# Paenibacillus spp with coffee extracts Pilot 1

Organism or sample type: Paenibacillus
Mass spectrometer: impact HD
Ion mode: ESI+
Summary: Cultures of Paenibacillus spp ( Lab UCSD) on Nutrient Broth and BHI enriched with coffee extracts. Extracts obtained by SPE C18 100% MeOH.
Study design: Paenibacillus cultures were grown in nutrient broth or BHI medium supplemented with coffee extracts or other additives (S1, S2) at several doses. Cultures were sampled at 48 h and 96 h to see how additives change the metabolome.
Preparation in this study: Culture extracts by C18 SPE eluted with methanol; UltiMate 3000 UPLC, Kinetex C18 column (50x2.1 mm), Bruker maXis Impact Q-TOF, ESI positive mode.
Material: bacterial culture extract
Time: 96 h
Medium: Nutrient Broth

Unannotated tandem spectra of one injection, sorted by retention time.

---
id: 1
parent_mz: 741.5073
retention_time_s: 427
moz: [157.094,678.120,682.789,683.124,683.457,716.812,717.145,717.481,717.816,722.143,737.513,737.827,738.128,738.462,738.801,738.960,739.466,741.507]
int: [11,7,11,16,10,48,42,28,18,7,9,7,8,12,8,6,12,999]

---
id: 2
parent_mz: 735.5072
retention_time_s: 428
moz: [678.119,678.450,687.792,690.476,690.975,691.476,691.980,716.811,717.146,717.481,731.490,731.825,732.154,732.487,732.818,733.117,733.461,735.507]
int: [21,20,16,36,81,62,17,32,48,19,22,90,123,87,28,16,23,999]

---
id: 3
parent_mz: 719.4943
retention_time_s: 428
moz: [157.094,716.812,717.145,717.480,717.813,719.494]
int: [7,27,31,19,9,999]

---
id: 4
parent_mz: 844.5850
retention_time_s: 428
moz: [719.494,719.997,720.500,784.859,785.192,785.528,799.535,799.871,800.204,814.551,815.060,815.565,816.066,816.567,840.585,840.838,841.085,844.585]
int: [20,14,9,14,17,12,9,9,7,17,8,63,47,18,12,13,10,999]

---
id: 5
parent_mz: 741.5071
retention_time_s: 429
moz: [157.094,678.456,682.784,683.123,683.460,693.132,716.813,717.148,717.477,717.813,721.814,737.833,738.137,738.464,738.800,739.135,739.471,741.506]
int: [14,10,7,15,11,9,49,38,23,18,8,8,8,10,16,9,7,999]

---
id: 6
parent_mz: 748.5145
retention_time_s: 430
moz: [702.471,719.494,719.995,720.496,720.998,746.159,746.499,746.827,748.515]
int: [21,506,317,113,31,21,24,16,999]

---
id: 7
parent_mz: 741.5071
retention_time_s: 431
moz: [157.095,682.787,683.127,688.459,716.808,717.145,717.483,717.805,719.489,721.477,721.815,730.480,738.131,738.470,738.800,739.139,739.473,741.506]
int: [20,15,14,13,36,57,28,12,14,14,18,17,12,12,13,12,12,999]

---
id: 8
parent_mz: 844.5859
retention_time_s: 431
moz: [117.057,719.493,719.998,720.500,784.862,785.196,785.528,785.867,814.556,815.563,816.067,840.581,840.837,841.084,844.586]
int: [7,16,12,6,12,17,12,6,6,9,6,6,12,6,999]

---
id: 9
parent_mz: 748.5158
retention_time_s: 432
moz: [157.094,719.493,719.996,720.497,720.997,746.162,746.502,748.515]
int: [9,243,164,59,15,11,13,999]

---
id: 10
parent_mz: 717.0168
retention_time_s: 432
moz: [99.043,157.094,158.098,206.116,215.144,429.277,687.454,687.792,698.470,698.975,713.493,713.997,714.498,714.985,715.217,715.470]
int: [231,999,153,147,255,197,139,159,415,246,850,971,508,253,265,245]

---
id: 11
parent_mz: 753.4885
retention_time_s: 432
moz: [719.494,719.995,720.497,721.001,721.497,736.497,749.518,750.020,750.522,750.836,751.023,751.169,751.503,751.836]
int: [999,839,414,171,43,32,191,559,209,300,57,440,300,156]

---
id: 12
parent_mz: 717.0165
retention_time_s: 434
moz: [99.043,157.094,215.144,371.231,429.274,687.459,687.797,688.129,698.465,698.976,713.493,713.997,714.128,714.487,714.980,715.224,715.473]
int: [392,999,252,270,213,249,389,228,472,322,892,831,182,558,291,260,276]

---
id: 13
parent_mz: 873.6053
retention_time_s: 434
moz: [719.494,719.995,748.516,792.545,818.883,819.217,819.554,843.581,844.081,844.584,845.086,845.587,846.091,848.902,869.607,869.862,870.103,873.606]
int: [34,21,36,22,29,46,28,35,35,503,373,152,52,20,26,33,24,999]

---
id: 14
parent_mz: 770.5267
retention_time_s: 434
moz: [685.438,686.439,712.145,712.475,712.808,717.152,718.482,718.985,719.991,721.481,721.815,722.148,750.841,751.168,751.505,767.149,767.483,770.527]
int: [36,21,11,18,11,13,18,12,12,15,16,12,24,30,18,17,17,999]

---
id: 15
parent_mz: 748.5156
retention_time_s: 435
moz: [157.094,719.494,719.997,720.500,721.814,746.495,746.827,748.515]
int: [10,48,30,13,5,9,6,999]

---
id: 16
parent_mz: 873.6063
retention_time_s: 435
moz: [748.517,749.017,792.547,818.886,819.217,819.552,819.878,843.577,844.077,844.585,845.087,845.587,846.091,848.235,869.603,869.862,870.111,873.606]
int: [21,21,14,24,36,27,13,23,19,329,215,95,22,13,18,21,15,999]

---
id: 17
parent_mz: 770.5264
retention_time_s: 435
moz: [157.094,685.441,686.440,712.138,712.475,712.807,717.478,721.480,721.816,722.154,750.832,751.170,751.505,767.136,767.471,767.809,768.473,770.525]
int: [14,31,9,10,9,11,10,27,14,10,19,30,13,13,22,13,10,999]

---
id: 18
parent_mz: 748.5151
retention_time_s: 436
moz: [157.094,719.494,719.996,721.815,746.164,746.497,746.828,748.515]
int: [10,10,7,5,6,8,5,999]

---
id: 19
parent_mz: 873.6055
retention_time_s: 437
moz: [748.513,749.017,749.519,818.881,819.219,819.550,819.886,843.576,844.079,844.585,845.086,845.590,846.092,853.235,869.605,869.854,870.107,873.606]
int: [23,24,11,28,30,25,12,16,16,160,107,57,15,10,11,16,12,999]

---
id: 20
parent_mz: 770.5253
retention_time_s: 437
moz: [685.437,686.440,687.452,712.144,712.474,712.811,721.481,721.819,722.152,722.485,746.495,750.835,751.165,766.807,767.140,767.482,767.972,770.526]
int: [31,18,10,13,16,15,18,28,15,8,8,15,13,10,15,16,9,999]

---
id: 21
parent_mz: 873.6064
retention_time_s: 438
moz: [748.515,749.019,749.516,818.883,819.217,819.555,819.885,844.081,844.585,845.087,845.587,853.240,855.093,869.603,869.856,870.102,870.359,873.606]
int: [31,23,13,24,28,19,13,10,89,66,24,14,8,12,19,10,10,999]

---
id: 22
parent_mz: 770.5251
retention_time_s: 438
moz: [157.094,685.435,686.436,706.807,707.135,707.474,712.137,712.483,721.487,721.817,722.153,722.483,741.499,741.828,751.172,767.144,767.474,770.525]
int: [23,39,18,12,14,11,10,11,29,33,31,12,12,11,17,11,11,999]

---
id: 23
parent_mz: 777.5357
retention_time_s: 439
moz: [721.488,721.820,722.150,748.515,749.018,749.520,750.019,755.506,755.845,756.174,774.852,775.187,775.518,775.851,777.537]
int: [35,38,27,527,350,129,21,32,36,23,18,27,52,43,999]

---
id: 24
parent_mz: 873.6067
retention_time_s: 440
moz: [117.057,175.107,748.517,749.016,749.518,818.883,819.216,819.552,844.587,845.088,845.584,852.909,853.239,853.580,869.604,869.857,870.108,873.606]
int: [10,8,20,21,9,18,23,15,31,23,12,9,9,11,12,16,9,999]

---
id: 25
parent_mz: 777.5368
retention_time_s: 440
moz: [157.094,721.484,721.819,722.149,748.515,749.017,749.519,750.018,755.507,755.843,756.177,756.509,774.852,775.188,775.518,775.854,777.537]
int: [12,22,30,11,307,206,76,19,25,30,19,12,15,29,33,34,999]

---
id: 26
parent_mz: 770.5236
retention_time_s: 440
moz: [157.093,685.437,686.440,706.801,707.140,712.144,712.481,721.485,721.820,722.151,740.828,741.166,741.494,746.167,746.503,767.486,768.486,770.523]
int: [27,64,34,32,16,15,18,41,46,31,24,19,19,14,25,17,19,999]

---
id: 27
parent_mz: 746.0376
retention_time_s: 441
moz: [99.043,157.094,177.092,206.115,215.141,687.462,687.799,721.484,721.819,722.151,727.488,727.995,742.514,743.018,743.515,744.016,744.238,744.496]
int: [200,865,163,219,230,196,212,510,762,410,204,148,848,999,618,233,201,236]

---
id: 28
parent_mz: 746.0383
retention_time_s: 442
moz: [157.094,206.118,215.144,687.461,687.796,688.129,721.490,721.821,722.150,722.487,727.492,727.994,742.516,743.016,743.521,744.004,744.242,744.492]
int: [681,197,174,189,281,177,593,718,515,240,204,250,978,999,435,248,269,275]

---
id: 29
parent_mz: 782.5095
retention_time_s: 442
moz: [721.483,721.819,722.155,748.516,749.018,749.520,750.020,750.518,755.506,755.843,756.176,756.511,778.040,778.540,779.042,779.543,780.044,780.519]
int: [59,85,68,999,858,527,203,52,56,92,96,71,84,660,936,373,94,51]

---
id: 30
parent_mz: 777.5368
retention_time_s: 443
moz: [157.095,721.484,721.819,722.149,748.515,749.017,749.521,755.510,755.840,756.177,756.507,774.855,775.190,775.520,775.854,777.537]
int: [11,12,13,6,90,67,20,23,24,15,9,22,34,39,34,999]

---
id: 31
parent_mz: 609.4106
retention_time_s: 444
moz: [104.957,184.864,186.971,228.962,389.240,505.325,589.390,590.061,590.396,590.732,591.066,606.064,609.409]
int: [7,11,16,15,7,6,12,80,82,60,14,8,999]

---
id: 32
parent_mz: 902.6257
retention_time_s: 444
moz: [777.539,778.038,778.541,821.565,838.231,838.562,838.900,839.240,852.901,853.242,853.574,872.595,873.103,873.606,874.107,874.608,875.111,902.626]
int: [39,25,22,19,40,54,38,19,21,42,30,46,38,479,373,147,50,999]

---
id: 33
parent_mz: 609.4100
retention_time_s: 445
moz: [104.955,117.057,172.951,175.104,184.863,186.971,233.154,409.255,447.281,590.062,590.398,590.728,591.060,605.745,606.075,609.410]
int: [7,9,7,8,7,13,10,7,8,44,76,45,18,7,11,999]

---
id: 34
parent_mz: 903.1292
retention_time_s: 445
moz: [777.533,778.035,778.540,838.564,838.899,839.235,852.913,853.238,853.573,858.587,872.593,873.099,873.606,874.109,874.609,875.111,901.611,903.129]
int: [45,38,21,29,50,22,24,31,24,15,43,23,411,336,147,42,163,999]

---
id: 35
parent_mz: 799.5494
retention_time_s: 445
moz: [740.830,741.165,741.496,741.831,746.162,746.500,755.505,755.839,756.176,756.510,770.518,770.853,774.855,775.190,775.520,775.853,795.540,799.550]
int: [51,99,62,35,19,23,36,45,19,16,30,34,47,61,48,27,19,999]

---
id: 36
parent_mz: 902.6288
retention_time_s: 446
moz: [777.537,778.042,778.541,789.869,838.234,838.565,838.902,839.235,852.908,853.245,853.578,872.598,873.098,873.608,874.109,874.614,875.111,902.629]
int: [38,31,18,14,29,44,41,19,18,20,25,25,13,244,170,77,23,999]

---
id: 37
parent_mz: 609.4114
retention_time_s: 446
moz: [117.056,175.107,184.864,186.971,228.963,447.291,589.395,590.067,590.397,590.736,591.070,609.411]
int: [8,7,8,7,6,6,7,34,37,25,8,999]

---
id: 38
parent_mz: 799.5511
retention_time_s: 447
moz: [157.094,740.832,741.167,741.501,741.833,746.499,755.509,755.842,756.177,770.185,770.518,770.856,774.855,775.191,775.526,775.863,796.199,799.551]
int: [22,97,154,83,40,23,53,44,25,26,26,27,57,82,62,39,21,999]

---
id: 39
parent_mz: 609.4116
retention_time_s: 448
moz: [117.057,590.067,590.396,590.732,609.410]
int: [5,19,11,8,999]

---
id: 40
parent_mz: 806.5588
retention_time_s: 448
moz: [157.095,755.508,755.841,756.184,756.513,771.536,775.520,777.537,778.039,778.540,779.047,789.535,789.869,790.200,804.207,804.541,804.876,806.559]
int: [13,24,20,16,16,16,23,447,323,114,18,22,27,19,188,254,180,999]

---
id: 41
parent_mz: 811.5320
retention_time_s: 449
moz: [755.508,755.842,756.176,777.538,778.039,778.542,779.042,789.532,789.867,790.199,790.536,807.562,808.064,808.564,808.881,809.214,809.550,809.878]
int: [83,84,56,999,862,467,202,107,150,88,57,255,367,121,148,230,200,140]

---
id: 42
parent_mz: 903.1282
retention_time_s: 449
moz: [175.106,777.536,778.039,778.537,823.889,838.562,838.896,839.228,853.235,854.591,866.089,872.588,872.919,873.605,874.108,874.609,901.617,903.128]
int: [9,32,23,17,9,22,19,11,8,8,10,15,13,54,55,17,124,999]

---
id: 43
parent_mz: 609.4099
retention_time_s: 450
moz: [117.056,590.062,590.393,609.409]
int: [7,8,8,999]

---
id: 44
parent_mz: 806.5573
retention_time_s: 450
moz: [157.094,755.512,755.845,756.183,775.525,775.850,777.536,778.037,778.540,779.043,780.521,789.530,789.868,790.198,804.207,804.539,804.872,806.557]
int: [13,9,14,9,20,8,265,183,69,15,8,17,17,10,85,117,85,999]

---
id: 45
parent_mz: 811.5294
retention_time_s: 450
moz: [755.507,755.839,777.536,778.036,778.538,779.038,779.542,789.528,789.861,790.199,807.561,808.060,808.563,808.878,809.065,809.211,809.545,809.879]
int: [75,74,999,906,533,208,53,102,135,107,400,513,179,246,57,301,300,201]

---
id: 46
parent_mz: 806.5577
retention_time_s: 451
moz: [157.093,755.511,755.838,775.186,775.524,775.864,777.537,778.037,778.538,779.040,780.523,789.532,789.866,804.204,804.538,804.755,804.874,806.557]
int: [11,10,7,7,11,7,182,125,43,13,7,12,16,61,73,7,53,999]

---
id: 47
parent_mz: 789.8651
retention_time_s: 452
moz: [726.151,726.489,726.822,731.823,740.831,741.166,741.502,748.514,760.175,760.510,760.840,761.179,765.517,765.846,766.179,786.537,787.535,789.864]
int: [53,49,37,41,85,116,30,34,65,44,35,29,45,37,29,45,38,999]

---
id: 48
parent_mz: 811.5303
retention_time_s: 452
moz: [755.843,777.534,778.038,778.539,779.039,789.531,789.865,790.197,790.534,807.059,807.561,808.061,808.561,808.878,809.061,809.213,809.548,809.878]
int: [77,986,824,468,226,135,165,122,63,90,678,999,358,436,84,712,499,361]

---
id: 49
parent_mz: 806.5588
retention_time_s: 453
moz: [99.043,157.094,751.510,760.514,775.191,775.524,775.857,777.538,778.039,778.542,780.198,789.527,789.865,790.205,804.210,804.541,804.874,806.558]
int: [6,18,5,7,6,14,11,85,64,25,6,7,11,8,27,47,28,999]

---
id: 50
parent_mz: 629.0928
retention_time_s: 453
moz: [104.956,184.864,186.970,228.960,313.187,608.744,609.073,609.411,609.744,610.081,610.417,610.750,625.746,627.417,629.093]
int: [9,7,13,8,7,14,18,213,175,101,55,10,7,8,999]

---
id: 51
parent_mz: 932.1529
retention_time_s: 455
moz: [806.557,807.062,823.895,872.254,872.589,872.924,873.258,901.619,902.628,903.132,903.631,904.129,906.279,906.610,906.947,907.279,930.643,932.151]
int: [38,41,32,61,132,74,38,22,468,384,199,52,27,51,38,27,108,999]

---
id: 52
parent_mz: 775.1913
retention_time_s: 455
moz: [609.742,711.472,726.159,726.488,726.823,745.495,745.826,750.834,751.174,751.511,758.504,758.997,771.536,772.035,772.526,773.021,773.514,775.190]
int: [23,26,32,43,37,25,34,52,61,29,25,35,47,30,22,26,36,999]

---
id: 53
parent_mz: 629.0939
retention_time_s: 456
moz: [104.958,115.040,117.057,186.971,228.963,447.287,608.742,609.074,609.409,609.745,610.079,610.411,610.748,627.416,629.093]
int: [6,6,10,5,5,6,7,8,95,86,44,13,6,13,999]

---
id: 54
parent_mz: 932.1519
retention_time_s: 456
moz: [806.558,807.061,807.558,872.251,872.588,872.926,873.255,873.588,876.924,902.628,903.130,903.632,904.135,906.279,906.611,906.946,930.642,932.151]
int: [59,52,26,52,86,66,57,23,23,349,302,118,40,26,50,32,81,999]

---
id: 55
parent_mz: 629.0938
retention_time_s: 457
moz: [186.970,609.411,609.745,610.080,610.419,627.415,629.093]
int: [6,60,51,27,9,10,999]

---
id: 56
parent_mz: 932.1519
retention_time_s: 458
moz: [806.559,807.062,807.560,872.255,872.587,872.926,873.256,877.259,877.594,902.628,903.131,903.631,904.135,906.280,906.616,906.947,930.641,932.151]
int: [45,38,23,31,43,38,32,27,22,191,161,70,24,31,43,39,123,999]

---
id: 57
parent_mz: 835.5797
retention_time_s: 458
moz: [685.436,774.858,775.189,775.527,775.859,779.524,779.859,780.190,806.558,807.060,807.561,808.057,808.882,809.211,809.547,809.884,810.216,835.580]
int: [38,84,85,76,33,18,23,20,457,327,127,25,72,132,100,54,25,999]

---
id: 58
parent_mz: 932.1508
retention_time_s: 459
moz: [806.557,807.064,807.562,872.251,872.591,872.923,876.925,877.263,877.595,902.628,903.131,903.630,906.276,906.612,906.949,907.275,930.643,932.151]
int: [34,33,18,22,29,21,17,30,23,93,80,34,22,32,20,18,118,999]

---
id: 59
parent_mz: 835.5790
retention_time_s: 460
moz: [685.437,774.857,775.193,775.524,775.859,779.530,779.856,780.196,806.559,807.059,807.562,808.057,808.879,809.213,809.549,809.882,810.215,835.580]
int: [34,48,53,33,22,28,17,17,318,200,78,19,51,106,101,55,23,999]

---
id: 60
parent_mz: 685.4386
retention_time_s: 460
moz: [184.865,519.256,520.259,628.085,628.759,629.093,629.429,629.759,647.362,648.361,658.778,662.784,663.121,663.451,682.441,682.791,683.457,685.438]
int: [23,35,27,14,153,117,92,19,44,13,13,17,16,17,17,17,17,999]

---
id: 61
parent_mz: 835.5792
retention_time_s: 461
moz: [157.093,685.437,774.859,775.190,775.523,779.531,779.864,780.199,806.558,807.059,807.561,808.877,809.216,809.549,809.880,810.221,814.545,835.579]
int: [17,24,20,30,20,15,16,13,178,137,46,44,78,60,39,12,12,999]

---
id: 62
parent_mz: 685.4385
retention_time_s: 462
moz: [104.955,186.973,519.255,520.262,628.091,628.419,628.758,629.092,629.424,629.760,647.365,648.364,662.784,663.119,663.447,682.786,683.429,685.436]
int: [14,15,33,22,18,15,172,173,89,22,62,25,20,18,20,15,15,999]

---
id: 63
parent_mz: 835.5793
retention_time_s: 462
moz: [157.094,685.440,774.853,775.189,775.525,779.528,780.188,806.558,807.061,807.562,808.880,809.213,809.548,809.879,813.884,814.215,814.545,835.579]
int: [19,14,17,23,12,16,15,121,87,30,33,63,70,28,14,13,13,999]

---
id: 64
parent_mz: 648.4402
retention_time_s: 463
moz: [104.956,117.057,186.100,186.972,623.411,628.089,628.421,628.759,629.092,629.429,629.763,630.098,645.097,646.750,648.440]
int: [8,18,10,8,8,28,30,278,214,135,56,18,9,9,999]

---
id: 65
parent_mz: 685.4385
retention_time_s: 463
moz: [184.866,519.258,520.261,628.422,628.757,629.094,629.427,629.763,630.096,647.366,648.374,662.776,663.114,663.448,682.117,682.448,682.791,685.437]
int: [17,36,19,16,182,164,95,46,25,91,27,35,20,17,23,30,22,999]

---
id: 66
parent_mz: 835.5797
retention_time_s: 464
moz: [157.094,685.439,774.854,775.191,779.530,779.859,780.194,794.541,806.558,807.059,808.878,809.213,809.546,809.883,813.889,814.553,833.887,835.579]
int: [20,17,11,12,19,22,15,10,39,31,17,35,31,17,11,11,13,999]

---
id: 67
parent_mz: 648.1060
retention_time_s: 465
moz: [389.246,608.419,628.080,628.423,628.759,629.093,629.427,629.763,630.093,644.441,644.770,645.413,648.105]
int: [7,15,13,16,213,192,123,42,15,10,8,8,999]

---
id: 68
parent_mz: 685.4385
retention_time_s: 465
moz: [186.971,519.259,520.264,628.758,629.092,629.429,629.763,647.365,648.369,657.435,662.781,663.117,663.443,682.127,682.457,682.794,683.458,685.436]
int: [18,38,19,180,186,103,41,74,30,20,36,34,22,24,21,18,16,999]

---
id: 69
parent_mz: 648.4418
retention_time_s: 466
moz: [117.057,175.106,186.969,389.243,608.421,609.418,628.089,628.426,628.760,629.094,629.428,629.766,630.098,646.765,648.442]
int: [6,6,8,6,12,7,9,8,180,142,84,31,12,13,999]

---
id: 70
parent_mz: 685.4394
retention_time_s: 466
moz: [104.957,186.972,519.262,628.759,629.093,629.426,629.763,647.363,648.369,662.787,663.113,663.447,682.128,682.464,682.790,683.137,683.458,685.438]
int: [14,17,32,179,145,105,36,67,17,23,29,20,47,42,23,18,14,999]

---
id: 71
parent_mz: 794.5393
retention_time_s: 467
moz: [629.094,648.112,648.447,735.487,741.179,745.500,745.841,746.176,747.748,748.000,765.193,765.514,770.182,770.516,770.856,775.195,792.521,794.538]
int: [29,26,28,26,27,54,35,37,27,45,33,27,50,48,39,38,33,999]

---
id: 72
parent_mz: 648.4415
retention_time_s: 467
moz: [157.075,175.103,389.239,438.281,608.419,628.087,628.428,628.758,629.094,629.429,629.760,630.097,646.759,648.441]
int: [6,6,5,6,16,6,6,131,111,74,28,8,9,999]

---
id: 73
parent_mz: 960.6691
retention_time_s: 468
moz: [835.577,836.079,836.583,837.083,876.928,877.267,877.596,877.925,906.280,911.283,911.618,931.649,932.154,932.654,933.159,940.630,940.970,960.670]
int: [65,57,44,18,26,46,30,20,22,30,25,270,231,88,36,21,18,999]

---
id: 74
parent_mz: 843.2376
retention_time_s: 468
moz: [779.526,779.855,780.199,785.192,794.204,794.537,794.872,806.553,813.552,813.888,814.216,840.082,840.331,840.584,840.836,841.089,841.336,843.237]
int: [83,86,98,67,143,135,106,61,72,85,64,259,467,498,389,269,95,999]
